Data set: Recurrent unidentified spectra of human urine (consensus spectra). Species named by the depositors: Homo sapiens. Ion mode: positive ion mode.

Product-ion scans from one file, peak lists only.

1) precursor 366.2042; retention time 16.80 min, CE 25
60.0798   16; 85.0275   52;
107.0847   2; 109.1003   5;
133.1004   13; 144.1011   3;
151.1110   20; 169.1216   14;
191.1041   4; 205.0981   6;
253.1430   8; 289.1200   6;
330.2274   6; 366.2042   100

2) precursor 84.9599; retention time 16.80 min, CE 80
56.9649   100; 57.9348   1;
74.9753   2

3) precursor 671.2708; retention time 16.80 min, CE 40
190.9865   7; 207.0695   11;
225.0801   79; 243.0908   20;
265.1227   86; 266.1067   9;
267.0908   50; 283.1333   100;
284.1174   5; 285.1011   4;
299.0808   3; 301.1439   11;
309.1125   9; 327.1231   21

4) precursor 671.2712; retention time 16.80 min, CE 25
225.0802   8; 265.1230   31;
267.0909   100; 283.1333   49;
309.1127   32; 327.1233   74;
341.0913   18; 345.1343   9;
369.1340   28; 383.1138   51;
401.1129   23; 443.1349   12;
477.2283   22; 495.2385   35

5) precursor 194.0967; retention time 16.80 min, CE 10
194.0965   100

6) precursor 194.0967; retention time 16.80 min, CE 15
194.0965   100

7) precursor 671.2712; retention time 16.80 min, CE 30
225.0801   14; 265.1227   46;
267.0908   100; 281.0701   5;
283.1333   72; 285.1012   7;
299.0805   6; 301.1439   10;
309.1127   32; 327.1233   69;
341.0911   8; 345.1337   8;
369.1340   9; 383.1136   26

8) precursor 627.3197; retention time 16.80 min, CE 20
627.3201   100

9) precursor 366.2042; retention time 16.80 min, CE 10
325.0953   1; 366.2041   100

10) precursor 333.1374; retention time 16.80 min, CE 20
159.0756   1; 192.9395   3;
203.0652   3; 268.8720   2;
269.8713   2; 279.0907   5;
287.2004   1; 287.8818   1;
297.1006   1; 309.9000   2;
315.1955   1; 333.1366   100

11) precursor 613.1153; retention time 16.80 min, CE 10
318.0521   100

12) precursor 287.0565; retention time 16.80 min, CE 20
245.0700   6; 246.0301   5;
263.0808   2; 264.0406   100;
278.0563   3; 282.0512   8;
287.0566   4

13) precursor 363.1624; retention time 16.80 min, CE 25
159.1163   6; 305.1569   7;
363.1622   100

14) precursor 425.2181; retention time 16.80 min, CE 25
101.0705   21; 125.0956   33;
129.0654   43; 130.0495   100;
142.1220   13; 147.0760   54;
249.1106   37; 249.1465   16;
254.1385   19; 265.1222   32;
271.1651   84; 283.1327   47;
350.1752   58; 425.2150   25

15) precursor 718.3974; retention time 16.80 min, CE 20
103.0390   1; 114.0665   100

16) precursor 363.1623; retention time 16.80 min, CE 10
159.1164   5; 169.1217   2;
363.1624   100

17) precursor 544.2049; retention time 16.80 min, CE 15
114.0664   97; 194.0971   2;
237.1026   100; 255.1132   18;
394.0619   4; 431.1452   52;
484.0571   5; 485.0654   6

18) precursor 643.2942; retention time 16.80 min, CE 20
643.2933   100

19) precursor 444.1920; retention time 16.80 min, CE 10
444.1345   1; 444.1916   100

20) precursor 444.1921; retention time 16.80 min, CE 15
309.1124   6; 318.1175   7;
382.1465   1; 435.6790   1;
444.1913   100

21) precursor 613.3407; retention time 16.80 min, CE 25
613.3407   100

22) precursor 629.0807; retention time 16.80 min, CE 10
296.0700   2; 481.5481   12;
482.0496   3; 629.0799   100

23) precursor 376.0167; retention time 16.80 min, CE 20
171.0807   9; 172.0841   13;
291.0443   1; 307.0493   5;
325.0059   1; 325.0598   2;
334.9901   16; 353.0007   82;
371.0113   100; 376.0171   1

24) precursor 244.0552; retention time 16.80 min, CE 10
57.9541   2; 94.1187   2;
109.0508   2; 141.0185   8;
185.0236   11; 198.1361   10;
203.0342   58; 221.0065   9;
221.0451   9; 223.0731   10;
226.1806   100; 227.1287   8;
232.0787   2; 237.1030   10

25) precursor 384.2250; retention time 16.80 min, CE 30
114.0665   100; 130.0501   2;
191.1048   1; 208.1333   1;
209.1154   21; 217.0322   1;
240.0684   3; 257.0952   2;
265.1239   2; 281.0953   5;
283.1335   1; 299.1059   6

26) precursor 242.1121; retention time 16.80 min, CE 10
114.0662   1; 168.0387   1;
185.0558   1; 186.0496   50;
201.0191   1; 210.0245   3;
219.0043   1; 219.0297   4;
224.1027   1; 242.1128   100

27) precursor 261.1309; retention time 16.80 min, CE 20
144.0811   1; 261.1311   100

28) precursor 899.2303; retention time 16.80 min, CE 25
194.0964   18; 237.1023   11;
293.0597   26; 311.0704   100;
329.0811   27; 339.0658   8;
353.0810   30; 365.0810   24;
367.0969   8; 381.0759   29;
393.0760   8; 409.0709   17;
469.0920   79; 487.1027   55

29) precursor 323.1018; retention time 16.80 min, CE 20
209.0325   2; 233.0697   7;
236.0606   2; 237.0267   3;
237.0566   5; 237.0687   2;
251.0797   2; 254.0712   23;
255.0686   15; 261.0684   2;
265.0160   4; 265.0646   3;
277.0959   100; 295.1068   2

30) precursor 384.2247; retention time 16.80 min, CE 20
114.0665   100; 130.0501   1;
191.1048   1; 208.1330   1;
209.1152   41; 217.0323   2;
271.1658   4; 281.0952   7;
299.1055   7

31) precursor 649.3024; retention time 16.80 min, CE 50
107.0079   14; 131.0080   16;
151.0343   38; 195.0605   48;
221.0761   14; 237.0710   16;
239.0868   72; 243.1204   23;
265.1022   24; 283.1128   33;
287.1464   32; 309.1293   15;
331.1721   14; 649.3014   100

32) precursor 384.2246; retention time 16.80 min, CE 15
114.0665   100; 178.2271   2;
209.1151   17; 271.1656   8;
281.0955   6; 299.1053   5;
309.1125   1; 322.0983   1;
327.1232   2; 340.1320   1;
341.1042   1; 341.1277   4

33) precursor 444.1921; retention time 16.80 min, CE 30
265.1234   2; 300.1072   3;
309.1125   88; 318.1180   100;
327.1231   11; 444.1927   2

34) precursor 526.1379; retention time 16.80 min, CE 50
133.0643   6; 159.0800   15;
178.2302   5; 183.0801   29;
185.0957   11; 187.0750   100;
188.0784   8; 195.0646   4;
200.0289   7; 215.0522   54;
216.0555   5; 217.0678   4;
229.0856   24; 239.0953   5

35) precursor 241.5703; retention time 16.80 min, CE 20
69.0689   8; 73.0275   4;
85.0275   100; 97.0276   5;
111.1161   11; 139.1111   13;
159.9686   16; 177.9791   21;
190.9860   7; 191.1063   5;
218.0070   6; 221.0750   7;
230.0622   10; 239.0676   10

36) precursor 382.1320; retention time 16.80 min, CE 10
114.0657   1; 159.1164   2;
178.2278   1; 205.0853   1;
207.0991   5; 262.1197   1;
263.1278   5; 293.0838   1;
341.0901   1; 359.8876   1;
382.1320   100

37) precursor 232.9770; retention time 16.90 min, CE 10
179.0029   4; 181.9908   2;
188.9871   3; 190.9875   4;
191.0028   2; 191.9750   6;
192.9821   30; 205.0068   11;
206.9977   68; 208.0009   5;
209.9848   11; 210.9931   3;
230.0136   2; 232.9771   100

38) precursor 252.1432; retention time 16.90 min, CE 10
88.0393   6; 122.0576   13;
178.2255   5; 183.1294   17;
189.0431   5; 210.9031   35;
228.9133   100; 229.0154   7;
229.0357   6; 234.1210   5;
238.9491   6; 243.1371   6;
246.9243   14; 252.1440   37

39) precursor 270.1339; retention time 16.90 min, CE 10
200.1193   4; 207.1018   10;
226.0992   4; 228.8688   4;
228.9133   9; 229.0024   4;
239.1492   6; 244.1095   5;
246.8800   19; 246.9018   5;
247.0757   15; 247.8842   10;
264.8907   8; 270.1344   100

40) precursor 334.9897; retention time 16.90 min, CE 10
116.0704   3; 149.0234   9;
220.2206   2; 223.0965   2;
248.0408   2; 289.0380   4;
291.0433   10; 293.9202   4;
307.0488   17; 311.8965   3;
325.0051   6; 325.0596   3;
327.0210   3; 334.9894   100

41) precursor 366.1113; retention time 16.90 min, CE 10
93.8950   3; 116.9987   3;
245.0196   3; 260.0999   2;
281.0951   100; 284.0939   9;
298.3440   3; 299.1054   74;
302.1034   6; 313.0840   4;
322.1215   5; 325.0838   4;
343.0965   13; 366.1088   7

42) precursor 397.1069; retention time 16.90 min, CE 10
221.0767   100; 397.1072   31

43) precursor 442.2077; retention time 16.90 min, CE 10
61.0397   23; 159.1169   32;
296.0699   57; 363.1439   54;
364.1469   81; 369.0818   30;
382.0878   28; 396.0821   50;
397.0763   82; 400.9938   100;
401.9882   22; 415.0864   22;
425.1190   31; 442.2069   97

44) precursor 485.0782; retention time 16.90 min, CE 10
64.0329   2; 95.1107   2;
137.1686   2; 176.0707   10;
184.8820   2; 309.1806   2;
309.2266   5; 315.1066   2;
362.9181   2; 381.1684   1;
383.9465   2; 405.1223   2;
462.0858   2; 485.0784   100

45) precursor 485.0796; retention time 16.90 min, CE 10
53.0839   1; 176.0705   5;
177.0735   1; 245.0697   1;
255.9642   1; 273.1689   1;
282.6860   1; 307.1155   3;
309.1201   1; 309.2267   4;
405.1223   2; 437.0568   1;
451.6901   1; 485.0793   100

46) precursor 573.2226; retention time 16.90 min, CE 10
96.9402   2; 146.1085   2;
178.2267   3; 219.7592   2;
260.7940   1; 403.0921   4;
421.1021   4; 439.3071   2;
520.7393   2; 537.3792   2;
555.2156   2; 573.2218   100

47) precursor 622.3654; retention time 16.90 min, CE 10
78.8991   2; 103.0388   3;
114.9322   2; 133.0856   6;
193.9701   2; 225.1454   2;
235.1178   3; 288.2129   2;
300.2517   2; 323.8207   2;
508.2144   2; 527.3975   2;
605.3376   29; 622.3641   100

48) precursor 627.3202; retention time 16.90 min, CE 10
95.9621   2; 125.0699   3;
172.8851   3; 271.3266   3;
330.1530   2; 392.7318   2;
397.9178   2; 412.1384   2;
471.0842   2; 493.8792   3;
568.9922   2; 570.1370   3;
610.2820   2; 627.3197   100

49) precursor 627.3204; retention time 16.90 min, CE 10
64.9755   2; 66.9719   2;
104.1086   3; 151.9815   2;
170.9706   1; 178.2271   6;
226.7720   3; 286.0111   3;
335.7175   3; 345.9298   2;
478.9195   3; 557.6728   1;
627.3192   100

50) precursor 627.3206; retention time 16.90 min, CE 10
50.0555   1; 77.0035   1;
120.9909   2; 205.8797   2;
219.2071   2; 331.1834   2;
402.1387   2; 573.5032   2;
577.9958   2; 580.0064   1;
588.8583   2; 627.3199   100

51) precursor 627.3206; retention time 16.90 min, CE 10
279.0910   3; 289.2778   3;
301.8843   2; 315.9592   2;
319.8472   2; 445.7016   2;
482.5136   2; 482.6725   3;
511.0128   3; 567.0403   4;
578.1047   3; 578.3873   3;
620.1675   2; 627.3197   100

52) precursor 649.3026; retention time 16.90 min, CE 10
59.0458   1; 86.9511   1;
91.9593   1; 130.8654   1;
207.9856   1; 246.2137   1;
293.9144   1; 357.4143   1;
408.0849   1; 447.2347   1;
492.3041   1; 585.9910   1;
606.3384   1; 649.3018   100

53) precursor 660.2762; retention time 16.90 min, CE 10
134.1491   4; 176.0706   14;
196.9974   2; 242.9232   2;
249.2753   3; 264.1729   3;
309.1815   4; 403.1669   3;
484.2044   4; 484.2442   100;
490.8545   4; 502.6747   3;
531.9044   3; 557.1873   3

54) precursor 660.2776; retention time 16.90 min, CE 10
63.0628   2; 176.0708   11;
178.2146   4; 194.0118   2;
248.7575   2; 252.3051   2;
268.3027   2; 285.9577   3;
309.1819   5; 396.0127   2;
417.8829   2; 433.2332   3;
468.5668   2; 484.2450   100

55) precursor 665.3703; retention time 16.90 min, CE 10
178.2261   25; 191.0913   7;
195.0288   7; 215.7614   6;
257.2613   7; 268.2363   7;
323.1701   7; 361.8477   6;
372.8887   6; 389.8811   7;
393.8398   6; 539.6805   6;
605.3378   100; 618.2449   7

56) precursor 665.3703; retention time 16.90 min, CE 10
103.0392   7; 143.8767   6;
146.8273   6; 148.9368   4;
169.0231   6; 212.2365   6;
271.0594   6; 271.7198   6;
415.7230   6; 415.7535   6;
433.9586   6; 507.1439   8;
605.3378   100

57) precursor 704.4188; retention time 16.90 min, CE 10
106.9914   3; 114.0665   100;
122.0886   2; 140.0533   3;
274.2168   3; 318.1180   3;
476.9240   3; 559.4502   3;
559.9255   3; 591.3596   14;
626.6371   3; 654.1525   3;
704.4171   31

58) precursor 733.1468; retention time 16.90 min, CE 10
130.1389   4; 154.8826   4;
206.8544   5; 231.9166   5;
264.0383   4; 333.1002   9;
376.2388   4; 377.0906   69;
396.9564   4; 419.1013   11;
437.1116   100; 437.1444   6;
669.1056   4; 733.1473   32

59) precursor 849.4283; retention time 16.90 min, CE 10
50.9492   5; 133.0297   6;
178.2258   17; 234.2048   5;
293.1478   25; 389.3924   6;
541.1448   6; 554.2781   8;
579.2712   100; 610.2515   5;
748.1776   6; 748.2587   7;
805.4833   7; 826.1007   6

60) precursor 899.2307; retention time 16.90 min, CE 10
63.9382   4; 189.0869   5;
195.8522   3; 237.1024   29;
346.8654   4; 431.1463   12;
446.1675   4; 457.9697   4;
469.0939   13; 563.1345   4;
655.7949   5; 723.1977   100;
874.2575   4

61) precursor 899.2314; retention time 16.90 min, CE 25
194.0968   8; 237.1026   10;
311.0709   12; 329.0814   43;
339.0655   5; 353.0813   15;
365.0815   15; 367.0976   7;
381.0764   14; 409.0712   10;
443.1133   6; 469.0927   25;
487.1032   100; 510.1191   11

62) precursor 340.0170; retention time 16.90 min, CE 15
58.9932   2; 104.9308   3;
126.0914   4; 208.7988   2;
293.3297   2; 298.9903   10;
299.0427   36; 299.0590   8;
317.0009   100; 317.0515   5;
317.0705   17; 322.1660   3;
335.0113   99; 340.0165   4

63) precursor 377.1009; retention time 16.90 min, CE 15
114.0664   2; 136.0483   2;
153.0211   1; 195.1227   3;
211.8568   2; 245.0211   1;
302.8195   1; 314.3652   2;
327.2536   2; 349.1078   4;
354.0980   2; 356.1954   2;
362.8104   1; 377.1003   100

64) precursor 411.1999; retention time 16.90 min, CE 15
77.8898   2; 194.1045   2;
210.1167   2; 213.9595   3;
217.1591   3; 233.0764   3;
235.0956   3; 235.1322   3;
235.1673   43; 237.0724   3;
275.7685   3; 277.0379   4;
323.0439   4; 411.1991   100

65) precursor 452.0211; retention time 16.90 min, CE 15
178.2266   7; 276.0936   5;
300.9292   3; 304.0245   3;
330.9634   12; 331.0381   15;
347.0321   83; 349.0480   16;
356.8032   3; 365.0433   23;
388.0590   3; 408.1240   3;
410.9940   62; 429.0044   100

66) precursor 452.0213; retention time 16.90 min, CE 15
77.9446   5; 275.0909   7;
282.8110   5; 282.8288   6;
291.9068   6; 330.9657   7;
331.0375   15; 347.0324   86;
349.0473   10; 350.2718   5;
365.0429   21; 410.9948   78;
429.0053   100; 435.2950   6

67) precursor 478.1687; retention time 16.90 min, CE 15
60.0821   1; 142.1002   3;
258.1472   31; 302.1063   3;
302.1370   71; 329.2191   3;
342.8849   2; 382.2538   3;
428.1071   3; 434.2871   3;
450.0167   4; 478.1699   100

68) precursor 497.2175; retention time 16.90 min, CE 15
53.0497   5; 87.0692   5;
113.8480   5; 160.0859   5;
313.3177   5; 317.3827   5;
321.1109   21; 349.1802   5;
374.4093   5; 437.0551   5;
457.8414   5; 483.3605   5;
483.4004   5; 497.2176   100

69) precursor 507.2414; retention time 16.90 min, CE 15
109.9758   2; 159.1164   2;
188.2046   1; 217.1151   1;
225.1300   1; 236.8457   1;
331.1147   3; 331.1880   3;
331.2086   24; 333.7996   2;
468.1245   1; 489.3267   1;
500.3214   1; 507.2404   100

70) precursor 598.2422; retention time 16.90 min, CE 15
113.9171   6; 158.8602   6;
177.0038   5; 223.0194   6;
247.9727   6; 283.0954   33;
284.0936   100; 302.1045   27;
362.0596   5; 510.2625   36;
536.6960   6; 554.2485   25;
567.0598   6; 598.2385   38

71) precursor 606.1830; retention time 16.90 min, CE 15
73.9513   2; 112.9204   2;
174.8129   2; 204.2265   3;
214.0427   3; 225.1734   3;
327.3432   3; 430.1501   100;
441.1438   4; 560.0796   3;
606.1826   46

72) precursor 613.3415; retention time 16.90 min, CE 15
142.8896   1; 318.9518   1;
362.6866   1; 394.2627   1;
437.1755   1; 487.2033   1;
507.1942   1; 525.1993   1;
555.5242   1; 558.5691   1;
567.2086   1; 575.2306   1;
582.4246   1; 613.3412   100

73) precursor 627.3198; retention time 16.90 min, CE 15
83.0863   3; 184.8035   3;
185.1451   3; 223.1268   3;
248.0037   4; 291.6866   3;
361.9504   3; 431.4083   3;
487.0847   8; 499.2746   4;
534.0022   3; 579.1808   4;
593.1057   4; 627.3189   100

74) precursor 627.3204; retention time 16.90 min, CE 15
62.9920   1; 96.9995   1;
105.8547   1; 172.9770   1;
175.0468   1; 269.2621   1;
294.9974   2; 305.1097   1;
316.9794   1; 352.4258   1;
405.9721   1; 489.4095   2;
494.4254   1; 627.3195   100

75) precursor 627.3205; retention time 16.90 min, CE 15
51.0663   1; 63.9287   1;
67.0072   2; 115.1277   2;
168.0075   1; 178.2274   9;
285.2461   3; 348.9256   2;
348.9677   1; 453.5465   2;
495.2938   2; 535.3249   2;
622.3956   2; 627.3197   100

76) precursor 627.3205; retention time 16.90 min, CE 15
53.9031   3; 83.0669   2;
102.8604   2; 106.0056   2;
109.9985   3; 124.0775   2;
178.2275   10; 336.7689   3;
369.8272   3; 376.1573   2;
507.4012   2; 546.2696   2;
621.8343   3; 627.3197   100

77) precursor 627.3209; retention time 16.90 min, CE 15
84.0209   3; 91.8880   3;
178.2280   6; 189.1005   3;
309.7228   2; 354.3558   3;
384.1443   2; 487.0840   4;
550.8572   3; 561.6874   3;
564.3079   3; 569.6660   3;
570.4847   3; 627.3198   100

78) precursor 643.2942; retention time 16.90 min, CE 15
82.9851   1; 178.2263   2;
273.9921   1; 314.7270   1;
323.3315   1; 334.7846   1;
377.8986   1; 404.7353   1;
458.8066   1; 534.8607   1;
540.7732   1; 553.8247   1;
598.3411   1; 643.2926   100

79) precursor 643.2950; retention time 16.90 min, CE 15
53.0552   1; 112.9571   1;
133.8937   1; 162.1906   1;
166.8954   1; 191.2373   1;
289.9305   1; 313.9482   1;
394.9894   1; 395.0627   2;
456.5539   1; 516.9419   1;
529.2222   1; 643.2931   100

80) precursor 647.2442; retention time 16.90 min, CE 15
55.9138   3; 67.0322   4;
159.1166   4; 168.1486   4;
169.1331   9; 184.1946   3;
279.8803   4; 321.0808   4;
364.9908   4; 401.4558   3;
454.6885   3; 471.2122   100;
615.8970   4; 647.2424   49

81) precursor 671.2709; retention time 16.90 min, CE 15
250.1073   4; 271.1658   9;
369.1339   5; 383.1138   9;
401.1127   21; 443.1349   29;
450.2107   5; 477.2281   11;
485.1439   17; 495.1961   4;
495.2386   100; 503.1556   39;
584.1855   4; 671.2711   39

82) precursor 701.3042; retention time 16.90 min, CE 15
194.0967   4; 211.8169   2;
237.1026   100; 238.1051   2;
255.1132   16; 271.1658   33;
385.3496   2; 431.1455   49;
456.0439   2; 487.1037   2;
506.6903   2; 545.4417   2;
561.3458   2; 629.0635   2

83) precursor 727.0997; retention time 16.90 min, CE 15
176.0737   3; 346.0146   4;
371.0434   100; 389.0544   13;
413.0530   6; 431.0644   27;
449.0747   6; 511.0226   4;
518.3505   3; 558.9120   3;
570.0370   5; 629.1314   4;
715.4779   4; 727.0995   19

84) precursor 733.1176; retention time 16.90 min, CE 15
171.0805   2; 216.8949   1;
260.9962   1; 300.8898   1;
341.0066   100; 359.0167   7;
415.1001   5; 437.0816   3;
442.2899   1; 460.3094   1;
468.1966   1

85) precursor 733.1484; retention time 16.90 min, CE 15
193.8144   2; 268.9544   2;
333.1007   9; 341.0075   2;
342.3020   2; 364.2128   2;
377.0909   100; 419.1013   7;
437.1119   59; 512.0808   2;
545.0762   6; 696.5449   2;
705.5508   2; 733.1454   3

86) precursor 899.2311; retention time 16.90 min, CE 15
237.1025   41; 238.1064   5;
252.9775   4; 286.2477   5;
293.1472   5; 408.0474   5;
431.1470   5; 437.9050   5;
458.4112   5; 469.0928   78;
487.1029   45; 488.1068   7;
660.4747   4; 723.1976   100

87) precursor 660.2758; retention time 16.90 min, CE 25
68.9277   2; 159.1167   4;
176.0706   100; 184.0967   3;
253.7634   2; 291.1709   6;
309.1812   11; 341.0067   4;
342.0103   3; 352.1016   9;
359.1598   2; 377.0908   2;
536.2416   2; 614.7839   2

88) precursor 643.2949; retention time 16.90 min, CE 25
66.9105   1; 86.9110   1;
116.9907   1; 120.0516   1;
160.0585   1; 177.1709   1;
251.3105   1; 321.0634   3;
341.2769   1; 351.0805   1;
456.0232   1; 490.2898   1;
494.5985   1; 643.2935   100

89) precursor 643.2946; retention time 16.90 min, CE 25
96.9827   2; 159.1164   2;
268.2285   2; 295.2997   2;
320.3831   2; 358.0869   2;
392.8662   2; 396.4185   2;
436.7267   2; 444.1531   2;
525.0629   2; 543.7281   2;
638.3650   2; 643.2930   100

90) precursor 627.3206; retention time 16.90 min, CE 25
104.1045   5; 149.1749   5;
206.1502   5; 250.1945   3;
298.3155   4; 306.1914   5;
316.2413   5; 359.7352   5;
445.5116   5; 451.1306   6;
487.0859   6; 584.9332   5;
627.3200   100

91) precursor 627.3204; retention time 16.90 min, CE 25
56.0570   1; 158.0822   1;
182.7782   1; 197.8626   1;
229.2549   1; 309.1290   1;
366.8488   1; 397.0881   1;
417.8721   1; 477.2518   1;
487.0827   1; 564.6569   1;
591.7938   1; 627.3195   100
